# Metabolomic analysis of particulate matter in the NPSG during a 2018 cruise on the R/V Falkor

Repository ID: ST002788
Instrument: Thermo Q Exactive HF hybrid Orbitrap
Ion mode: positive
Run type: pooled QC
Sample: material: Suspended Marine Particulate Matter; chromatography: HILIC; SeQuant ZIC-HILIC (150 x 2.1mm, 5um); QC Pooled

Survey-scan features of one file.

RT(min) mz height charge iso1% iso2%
8.44 241.107 5.5e4 - - -
8.44 176.992 4.9e4 - - -
8.44 157.939 4.3e4 - - -
8.44 191.107 3.7e4 - - -
8.46 88.113 2.5e5 - - -
8.46 151.035 5.0e4 - - -
8.46 159.936 4.0e4 - - -
8.47 237.153 1.0e5 - - -
8.49 95.049 6.3e4 - - -
8.49 341.009 6.2e4 - - -
8.49 121.065 4.7e4 - - -
8.49 268.154 4.6e4 - - -
8.49 231.123 3.9e4 - - -
8.50 143.154 8.4e4 - - -
8.50 374.217 3.9e4 - - -
8.52 755.020 1.5e5 - - -
8.52 251.128 4.3e4 - - -
8.52 172.181 3.7e4 - - -
8.54 134.081 1.7e5 - - -
8.54 167.071 7.0e4 - - -
8.54 183.138 5.2e4 - - -
8.54 128.983 4.9e4 - - -
8.54 202.004 4.6e4 - - -
8.54 350.181 4.4e4 - - -
8.54 263.933 4.3e4 - - -
8.54 187.108 4.3e4 - - -
8.54 239.164 4.0e4 - - -
8.54 214.943 3.5e4 - - -
8.55 151.042 6.3e4 - - -
8.55 183.996 4.7e4 - - -
8.57 320.171 4.6e4 - - -
8.57 272.186 4.5e4 - - -
8.58 408.223 3.7e4 - - -
8.58 360.202 3.3e4 - - -
8.60 145.061 6.2e4 - - -
8.61 185.034 4.2e4 - - -
8.61 165.058 3.7e4 - - -
8.63 195.077 8.1e4 - - -
8.64 170.089 3.9e4 - - -
8.66 367.497 4.7e4 - - -
8.66 222.149 4.4e4 - - -
8.67 202.959 5.2e4 - - -
8.67 364.196 4.9e4 - - -
8.67 157.939 4.8e4 - - -
8.67 311.185 4.5e4 - - -
8.67 105.045 3.9e4 - - -
8.69 125.082 1.5e5 - - -
8.71 87.045 6.7e4 - - -
8.71 211.097 5.4e4 - - -
8.71 296.882 5.1e4 - - -
8.72 159.077 1.7e5 - - -
8.74 149.063 1.9e5 - - -
8.74 213.099 1.6e5 - - -
8.74 95.049 4.5e4 - - -
8.74 292.888 4.1e4 - - -
8.75 223.064 4.1e4 - - -
8.77 259.129 2.3e5 - - -
8.77 158.118 4.6e4 - - -
8.77 290.269 4.6e4 - - -
8.77 226.144 3.7e4 - - -
8.78 185.981 1.1e5 - - -
8.78 218.139 4.7e4 - - -
8.78 266.160 4.5e4 - - -
8.78 166.071 4.0e4 - - -
8.80 341.196 4.1e4 - - -
8.81 215.092 4.1e4 - - -
8.83 105.091 5.7e4 - - -
8.83 95.049 4.0e4 - - -
8.84 165.133 2.5e5 - - -
8.84 90.056 8.6e4 - - -
8.84 500.054 7.5e4 - - -
8.84 129.139 4.1e4 - - -
8.84 130.980 3.5e4 - - -
8.86 722.016 2.4e5 - - -
8.86 343.006 1.7e5 - - -
8.86 345.003 1.5e5 - - -
8.86 714.029 1.5e5 - - -
8.86 73.077 1.5e5 - - -
8.86 105.044 1.0e5 - - -
8.86 181.999 1.0e5 - - -
8.86 341.009 9.4e4 - - -
8.86 347.000 8.6e4 - - -
8.86 183.996 8.1e4 - - -
8.86 724.013 6.4e4 - - -
8.86 130.098 5.3e4 - - -
8.86 157.939 4.9e4 - - -
8.86 126.103 4.8e4 - - -
8.86 140.082 4.2e4 - - -
8.86 194.070 4.0e4 - - -
8.87 289.139 2.2e5 - - -
8.87 654.072 6.9e4 - - -
8.87 817.075 6.0e4 - - -
8.87 237.149 5.3e4 - - -
8.87 247.167 4.7e4 - - -
8.89 144.113 4.3e4 - - -
8.90 147.100 8.5e4 - - -
8.90 329.134 6.1e4 - - -
8.92 182.971 8.2e4 - - -
8.93 230.047 9.4e4 - - -
8.93 141.067 5.1e4 - - -
8.93 325.967 4.4e4 - - -
8.95 212.020 1.2e5 - - -
8.96 311.549 2.3e5 - - -
8.96 604.065 2.1e5 - - -
8.96 341.045 1.7e5 - - -
8.96 720.056 1.7e5 - - -
8.96 219.960 1.4e5 - - -
8.96 548.066 8.1e4 - - -
8.96 234.990 7.7e4 - - -
8.96 525.559 6.6e4 - - -
8.96 739.568 5.5e4 - - -
8.98 88.064 1.2e5 - - -
8.98 715.565 1.0e5 - - -
8.98 711.570 9.9e4 - - -
8.98 610.056 8.1e4 - - -
8.98 819.073 7.9e4 - - -
8.98 498.058 7.3e4 - - -
8.98 759.029 7.0e4 - - -
8.98 358.510 5.2e4 - - -
8.98 227.416 4.5e4 - - -
8.99 871.078 2.3e5 - - -
8.99 314.544 7.1e4 - - -
8.99 95.546 6.3e4 - - -
8.99 238.984 5.9e4 - - -
8.99 764.022 5.8e4 - - -
9.01 209.981 2.1e5 - - -
9.01 552.560 1.3e5 - - -
9.01 236.987 1.1e5 - - -
9.01 474.552 1.1e5 - - -
9.01 214.017 9.6e4 - - -
9.01 416.557 9.5e4 - - -
9.01 221.957 9.0e4 - - -
9.01 602.017 6.8e4 - - -
9.01 601.070 5.8e4 - - -
9.01 527.556 5.7e4 - - -
9.01 189.124 4.8e4 - - -
9.03 876.071 2.1e5 1 72 42
9.03 364.552 1.7e5 - - -
9.03 505.048 1.7e5 - - -
9.03 712.569 1.6e5 - - -
9.03 553.559 1.4e5 - - -
9.03 452.045 1.3e5 - - -
9.03 762.025 9.4e4 - - -
9.03 470.558 9.4e4 - - -
9.03 601.019 8.1e4 - - -
9.03 823.067 6.8e4 - - -
9.03 206.987 6.7e4 - - -
9.03 874.572 6.1e4 - - -
9.03 872.574 5.5e4 - - -
9.03 875.570 5.4e4 - - -
9.03 174.011 4.2e4 - - -
9.04 312.547 2.3e5 - - -
9.04 365.550 2.3e5 - - -
9.04 557.053 1.7e5 - - -
9.04 870.080 1.5e5 - - -
9.04 472.556 1.4e5 - - -
9.04 310.550 1.4e5 - - -
9.04 192.123 1.3e5 - - -
9.04 473.554 1.0e5 - - -
9.04 599.022 1.0e5 - - -
9.04 394.048 9.9e4 - - -
9.04 600.020 9.7e4 - - -
9.04 716.562 7.0e4 - - -
9.04 390.054 6.9e4 - - -
9.04 366.499 6.6e4 - - -
9.04 440.012 5.8e4 - - -
9.04 580.559 5.3e4 - - -
9.04 368.546 4.6e4 - - -
9.04 758.031 4.5e4 - - -
9.04 725.049 4.2e4 - - -
9.04 343.042 4.0e4 - - -
9.06 656.070 2.3e5 - - -
9.06 289.041 1.9e5 - - -
9.06 421.549 1.4e5 1 40 -
9.06 443.058 1.3e5 - - -
9.06 714.567 1.2e5 - - -
9.06 554.558 1.2e5 - - -
9.06 449.049 1.1e5 - - -
9.06 471.557 1.1e5 - - -
9.06 367.547 1.0e5 - - -
9.06 761.029 9.4e4 - - -
9.06 666.055 6.3e4 - - -
9.06 876.568 4.9e4 - - -
9.07 603.066 2.3e5 - - -
9.07 337.051 2.1e5 - - -
9.07 366.549 1.8e5 - - -
9.07 71.038 1.6e5 - - -
9.07 392.051 1.4e5 - - -
9.07 551.561 1.1e5 - - -
9.07 363.553 1.0e5 - - -
9.07 558.051 1.0e5 - - -
9.07 760.028 1.0e5 - - -
9.07 611.055 9.7e4 - - -
9.07 821.070 8.1e4 - - -
9.07 710.571 6.4e4 - - -
9.07 603.016 5.7e4 - - -
9.07 211.978 5.3e4 - - -
9.07 73.035 5.3e4 - - -
9.07 577.563 4.5e4 - - -
9.09 549.065 2.1e5 - - -
